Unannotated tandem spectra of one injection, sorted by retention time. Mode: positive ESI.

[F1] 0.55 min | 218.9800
190.989; 100
200.973; 73
162.994; 18
134.999; 17
172.978; 12
153.010; 6
84.960; 5
182.962; 5
116.988; 4

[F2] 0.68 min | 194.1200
194.118; 100
121.990; 29
88.022; 8
121.089; 7
132.074; 3
176.107; 2
162.092; 2
90.017; 2
163.987; 1
131.071; 1
100.024; 1
130.017; 1
135.044; 1
181.997; 1
120.081; 1
179.094; 1
119.994; 1
89.024; 1
75.044; 1
162.077; 1
179.981; 1
134.096; 1

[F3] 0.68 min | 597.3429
485.359; 100
102.091; 40
184.170; 18
302.196; 9
385.270; 3
84.081; 3
123.117; 2
128.107; 2
202.108; 1

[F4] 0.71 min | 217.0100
163.987; 100
193.997; 81
212.008; 75
181.997; 62
100.024; 18
155.070; 8
188.992; 7
118.035; 6
140.971; 6
170.981; 5
114.040; 5
202.013; 4
111.044; 4
82.014; 4
95.049; 4
158.982; 4
173.082; 3
187.003; 3
109.102; 3
83.050; 3
123.044; 3
77.009; 2

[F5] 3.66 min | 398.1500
363.150; 100
381.164; 92
381.112; 88
345.134; 80
363.109; 80
155.070; 78
380.131; 70
317.139; 70
182.082; 62
335.114; 60
299.129; 52
127.032; 52
366.116; 51
188.038; 49
317.102; 49
115.039; 44
169.050; 42
95.049; 40
334.131; 40
320.115; 39
141.055; 38
345.097; 38

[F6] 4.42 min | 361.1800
361.181; 100
343.126; 7
329.150; 5
129.018; 4
329.112; 4
343.163; 3
326.131; 3
95.049; 3
159.081; 3
107.086; 3
151.076; 3
227.108; 3
287.133; 2
145.066; 2
301.116; 2
143.086; 2
185.081; 2
205.086; 2
123.081; 2
223.113; 2
280.127; 2
121.065; 2

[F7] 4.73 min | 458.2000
423.127; 100
405.159; 94
423.168; 88
377.165; 87
395.128; 77
377.118; 76
391.143; 73
345.134; 71
363.105; 70
363.146; 69
117.055; 65
99.044; 63
359.150; 60
387.143; 60
285.112; 55
299.128; 55
373.130; 55
331.118; 53
405.116; 52
409.150; 52
317.102; 52
299.092; 50

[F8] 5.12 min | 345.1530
345.152; 100
99.044; 6
85.029; 5
81.070; 5
310.136; 4
189.091; 4
328.148; 4
147.081; 4
253.199; 4
119.086; 3
93.070; 3
327.239; 3
245.166; 3
231.103; 3
175.075; 3
249.112; 3
145.102; 3
135.081; 3
95.049; 3
161.097; 3
98.097; 3
159.081; 3

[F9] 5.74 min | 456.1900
421.141; 100
361.128; 90
393.154; 85
389.119; 72
407.129; 71
117.055; 70
439.153; 69
343.118; 67
421.189; 65
403.129; 65
375.144; 60
283.133; 51
127.076; 50
403.185; 50
329.139; 48
315.123; 47
361.167; 46
241.123; 46
357.172; 45
325.144; 45
343.155; 43
347.150; 43

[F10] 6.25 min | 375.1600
301.118; 100
123.081; 83
315.130; 81
241.098; 77
109.065; 76
357.173; 68
343.126; 59
165.092; 56
183.116; 52
269.092; 51
119.086; 50
135.080; 49
297.152; 49
357.133; 47
269.154; 46
329.176; 46
105.070; 45
95.086; 44
199.111; 44
177.091; 43
173.096; 43
81.070; 42

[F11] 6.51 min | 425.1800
425.186; 100
269.117; 44
315.123; 43
347.150; 40
227.108; 39
375.144; 39
301.144; 38
287.128; 37
329.139; 36
117.055; 35
241.123; 35
283.133; 34
245.118; 29
390.159; 29
357.133; 29
297.113; 29
407.170; 28
408.170; 28
213.092; 28
115.076; 27
109.065; 27
333.135; 27

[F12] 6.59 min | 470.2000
435.157; 100
117.055; 83
375.143; 82
421.143; 81
403.131; 76
329.139; 56
417.200; 55
357.133; 54
453.172; 53
357.171; 53
343.117; 52
403.178; 47
297.112; 44
315.123; 44
389.160; 43
311.128; 40
407.168; 40
393.151; 38
375.188; 38
333.134; 37
385.170; 37
347.149; 37

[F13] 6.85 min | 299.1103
299.109; 100
207.102; 18
189.092; 18
221.117; 17
203.107; 16
133.101; 16
161.096; 15
175.112; 15
179.071; 15
119.086; 13
179.107; 13
109.065; 13
193.087; 13
267.121; 12
249.113; 12
107.085; 12
135.081; 12
81.070; 12
151.076; 11
175.076; 11
235.096; 10
207.063; 10

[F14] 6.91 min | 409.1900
409.192; 100
331.154; 73
271.133; 71
313.144; 65
391.177; 61
299.128; 58
359.150; 57
285.149; 47
229.122; 47
171.117; 44
225.128; 44
377.161; 41
253.124; 40
317.139; 40
243.137; 40
345.175; 40
267.138; 39
213.127; 37
119.086; 37
211.113; 37
215.107; 37
303.159; 36

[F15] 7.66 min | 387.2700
277.216; 100
163.076; 83
105.070; 77
107.086; 77
133.101; 72
135.081; 71
95.086; 71
121.102; 68
93.070; 66
149.096; 62
81.070; 62
177.091; 58
95.049; 55
109.065; 53
195.102; 52
109.101; 52
145.101; 52
161.097; 52
121.065; 50
111.044; 50
131.086; 49
119.086; 49

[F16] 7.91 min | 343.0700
222.049; 100
173.096; 95
205.122; 95
81.070; 87
133.101; 86
107.086; 78
233.117; 77
215.108; 71
125.096; 71
145.102; 70
149.096; 68
105.070; 66
119.086; 66
109.102; 65
161.097; 64
95.086; 63
157.102; 63
93.070; 63
249.031; 61
109.065; 60
283.132; 60
159.117; 57

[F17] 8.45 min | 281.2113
281.209; 100
151.112; 14
249.149; 12
175.112; 10
133.101; 10
161.096; 10
137.060; 9
263.164; 8
249.185; 8
189.091; 8
107.086; 8
119.086; 8
221.116; 8
189.127; 7
203.107; 7
109.102; 7
95.086; 7
151.076; 7
81.070; 7
93.070; 7
147.117; 7
105.070; 6

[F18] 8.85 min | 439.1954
439.189; 100
95.086; 21
119.086; 19
109.065; 18
107.086; 17
83.049; 17
358.194; 16
81.070; 16
105.070; 15
121.101; 15
111.044; 15
173.096; 15
133.102; 14
93.070; 14
95.049; 14
329.175; 14
159.117; 13
83.086; 13
161.096; 13
329.139; 13
135.117; 13
121.065; 12

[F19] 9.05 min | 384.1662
217.123; 100
161.060; 32
101.060; 15
261.149; 4

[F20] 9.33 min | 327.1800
98.984; 100
327.178; 82
174.993; 17
251.001; 3
116.995; 2

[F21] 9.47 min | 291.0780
291.078; 100
231.138; 32
213.128; 30
259.133; 25
171.117; 24
201.112; 22
111.044; 20
249.233; 19
131.086; 18
197.037; 17
185.132; 17
217.123; 17
273.188; 16
263.047; 16
199.112; 15
231.103; 15
157.102; 15
129.055; 15
101.060; 14
117.070; 13
145.102; 13
143.086; 13

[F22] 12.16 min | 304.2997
304.300; 100
80.050; 12

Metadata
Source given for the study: environmental samples
MS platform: Q Exactive
Material: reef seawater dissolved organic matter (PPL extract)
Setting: coral reef, Moorea
Extract: solid-phase extraction (PPL)
Data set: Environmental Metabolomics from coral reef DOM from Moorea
